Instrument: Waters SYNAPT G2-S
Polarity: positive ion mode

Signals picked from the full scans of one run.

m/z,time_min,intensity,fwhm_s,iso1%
180.967,4.07,3.6e2,64,-
304.057,4.08,5.7e2,19,-
166.084,4.08,3.2e2,17,-
488.197,4.08,3.0e2,18,-
614.473,4.10,2.9e2,18,-
224.087,4.12,3.3e2,18,-
435.173,4.12,3.1e2,27,-
337.139,4.12,3.0e2,7,-
613.378,4.14,5.3e2,22,-
422.189,4.14,5.0e2,15,-
468.383,4.14,2.9e2,17,-
352.125,4.14,2.8e2,10,-
311.165,4.15,3.7e2,22,-
100.111,4.15,3.2e2,14,-
689.188,4.17,3.7e2,18,-
208.094,4.19,3.5e2,40,-
306.300,4.19,3.4e2,10,-
346.302,4.19,3.2e2,7,-
679.427,4.19,2.9e2,5,-
429.313,4.19,2.8e2,41,-
183.192,4.20,4.5e2,32,-
705.117,4.20,3.8e2,6,-
261.075,4.20,3.8e2,27,-
528.501,4.20,3.6e2,7,-
516.536,4.22,5.3e2,18,-
570.595,4.22,4.4e2,8,-
616.398,4.22,3.5e2,18,-
132.100,4.22,3.1e2,13,-
313.156,4.22,3.1e2,10,-
430.156,4.24,5.0e2,11,-
404.204,4.24,3.9e2,30,-
365.151,4.24,3.3e2,39,-
346.067,4.26,4.5e2,23,-
353.214,4.26,3.4e2,7,-
304.080,4.26,3.3e2,17,-
363.305,4.26,2.9e2,26,-
230.136,4.27,4.7e2,29,-
665.573,4.27,4.7e2,22,-
346.306,4.27,4.6e2,34,-
306.303,4.27,4.2e2,18,-
